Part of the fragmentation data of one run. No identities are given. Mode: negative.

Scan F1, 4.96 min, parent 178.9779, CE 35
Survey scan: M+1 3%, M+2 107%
strong (>30%): 44.9977 90.9976
medium (5-30%): 134.9873 47.0078 88.9877
weak (<5%): 94.9928 92.9953 60.9928 58.0083 172.1101 100.9725

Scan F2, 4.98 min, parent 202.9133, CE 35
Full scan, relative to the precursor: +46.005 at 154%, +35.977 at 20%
strong (>30%): 149.6219 149.6123 149.6314 149.6031 149.6401
medium (5-30%): 75.0048 149.6481 178.2930 44.9978 178.3004 149.5775 149.5945 172.5237 149.6824 46.4361 149.6900 70.8366 53.8372 59.9436

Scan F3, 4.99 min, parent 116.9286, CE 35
strong (>30%): 99.9252 116.9279
medium (5-30%): 73.0290
weak (<5%): 59.0134

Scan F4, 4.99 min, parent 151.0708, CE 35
strong (>30%): 88.0665 106.0770 86.0508
medium (5-30%): 151.0701
weak (<5%): 44.9978 93.0340 114.9012 46.0532 44.0280

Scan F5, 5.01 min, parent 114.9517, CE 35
strong (>30%): 114.9509 97.9308
medium (5-30%): 68.9953 47.0020 44.9978 71.0135 41.9982 80.9418

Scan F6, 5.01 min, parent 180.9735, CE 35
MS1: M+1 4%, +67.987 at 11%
strong (>30%): 44.9977 92.9933
medium (5-30%): 49.0035 92.9195 136.9829 68.9953
weak (<5%): 112.9852 90.9039 65.9266 168.7967

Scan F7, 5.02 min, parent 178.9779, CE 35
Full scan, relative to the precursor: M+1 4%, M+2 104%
strong (>30%): 44.9977 90.9976
medium (5-30%): 134.9873 47.0078 88.9877
weak (<5%): 134.8885 81.0792 94.9720

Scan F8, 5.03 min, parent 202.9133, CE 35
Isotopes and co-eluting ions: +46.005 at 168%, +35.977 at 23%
strong (>30%): 178.2949 50.7278 75.0049 62.2983 44.9979 185.4224 44.2770 43.7344 44.6494
medium (5-30%): 51.5666

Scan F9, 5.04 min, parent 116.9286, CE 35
strong (>30%): 99.9252 116.9279
medium (5-30%): 73.0290
weak (<5%): 59.0134

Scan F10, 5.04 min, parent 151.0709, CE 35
strong (>30%): 88.0665 106.0770 86.0509
medium (5-30%): 151.0701
weak (<5%): 44.9978 112.9524 80.9680 81.0326 91.9565 89.8845

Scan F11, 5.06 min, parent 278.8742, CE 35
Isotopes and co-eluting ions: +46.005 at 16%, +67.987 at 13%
strong (>30%): 194.8885 222.8834
medium (5-30%): 196.1905 176.0993

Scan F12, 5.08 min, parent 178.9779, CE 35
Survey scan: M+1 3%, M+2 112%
strong (>30%): 44.9977 90.9976
medium (5-30%): 134.9872 47.0078
weak (<5%): 88.9878 94.9927 84.9902 59.0134 140.8738

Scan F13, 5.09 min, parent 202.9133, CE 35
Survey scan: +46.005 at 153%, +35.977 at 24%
strong (>30%): 75.0049 44.9979 109.8545 133.0586

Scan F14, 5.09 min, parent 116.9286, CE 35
strong (>30%): 99.9252 116.9279
medium (5-30%): 73.0290
weak (<5%): 59.0134

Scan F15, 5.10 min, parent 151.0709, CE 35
strong (>30%): 88.0665 106.0770 86.0508
medium (5-30%): 151.0700 44.9979
weak (<5%): 87.8995 65.9805 50.9887

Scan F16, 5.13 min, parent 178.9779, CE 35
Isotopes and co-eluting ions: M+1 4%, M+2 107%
strong (>30%): 44.9977 90.9976
medium (5-30%): 47.0078 134.9873
weak (<5%): 153.0674 88.9877 94.9926 73.0817 91.9307

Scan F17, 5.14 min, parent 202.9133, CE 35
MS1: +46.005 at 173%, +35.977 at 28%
strong (>30%): 75.0047 44.9978 50.9139 111.0884 48.0536 50.9251 154.9722

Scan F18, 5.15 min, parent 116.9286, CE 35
strong (>30%): 99.9252 116.9279
medium (5-30%): 73.0290
weak (<5%): 59.0134 71.0498

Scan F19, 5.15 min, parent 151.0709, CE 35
strong (>30%): 88.0665 106.0770 86.0509
medium (5-30%): 151.0701 44.9978
weak (<5%): 113.8409 94.1218 99.9621 48.9006 74.0791 42.0322 70.0943

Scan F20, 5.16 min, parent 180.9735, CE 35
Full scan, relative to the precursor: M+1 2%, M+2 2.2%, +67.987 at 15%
strong (>30%): 44.9977 92.9932
medium (5-30%): 49.0035 92.9194 136.9829 68.9953 90.9038
weak (<5%): 112.9850

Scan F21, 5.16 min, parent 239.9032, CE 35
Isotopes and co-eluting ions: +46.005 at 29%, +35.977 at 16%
strong (>30%): 149.6228
medium (5-30%): 178.2955 149.6521 149.5565 149.5714 149.5161 104.7123 100.1174

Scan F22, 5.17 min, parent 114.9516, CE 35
strong (>30%): 114.9510
medium (5-30%): 97.9308 68.9953 44.9977 71.0134 47.0020 41.9981 42.9052 71.9253
weak (<5%): 52.0752

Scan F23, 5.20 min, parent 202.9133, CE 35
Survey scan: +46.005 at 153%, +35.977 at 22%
strong (>30%): 116.9477 93.8890 126.0915 160.9590 157.0961 120.8848 68.9954

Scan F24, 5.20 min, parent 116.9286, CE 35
strong (>30%): 99.9252 116.9279
medium (5-30%): 73.0290
weak (<5%): 71.0498

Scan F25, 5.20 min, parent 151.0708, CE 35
strong (>30%): 88.0665 106.0769 86.0508
medium (5-30%): 151.0702 44.9978
weak (<5%): 48.9743

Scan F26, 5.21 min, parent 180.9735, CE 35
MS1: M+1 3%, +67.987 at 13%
strong (>30%): 44.9977 92.9933
medium (5-30%): 49.0035 92.9194 136.9829 90.9038 68.9953
weak (<5%): 112.9852

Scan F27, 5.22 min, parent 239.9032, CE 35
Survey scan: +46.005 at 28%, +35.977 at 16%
strong (>30%): 149.6225 149.6127 149.6317 149.6036 149.6405
medium (5-30%): 149.5952 149.6492 178.2982 149.5862 149.5784 149.6571 78.1963 149.6663 104.4488 103.4923 66.7340 53.0074 90.8599

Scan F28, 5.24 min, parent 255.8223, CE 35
strong (>30%): 219.8445
medium (5-30%): 219.1667 254.1993 69.9694 47.9827 85.1124

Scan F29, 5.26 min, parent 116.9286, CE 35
strong (>30%): 99.9252 116.9279
medium (5-30%): 73.0290
weak (<5%): 71.0497 59.0134

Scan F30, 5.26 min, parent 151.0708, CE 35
strong (>30%): 88.0665 106.0770 86.0509
medium (5-30%): 151.0703 44.9978
weak (<5%): 96.1254

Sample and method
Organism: Homo sapiens
Acquired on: Thermo Orbitrap Fusion Lumos Tribrid
Sample: clinical group: leukemia, short-term responder to CD19 CAR T therapy; treatment: CD19 CAR T cell therapy; time: day 28 after CAR T infusion; material: bone marrow serum; method: reversed-phase negative; outcome: Short term responders
Dataset: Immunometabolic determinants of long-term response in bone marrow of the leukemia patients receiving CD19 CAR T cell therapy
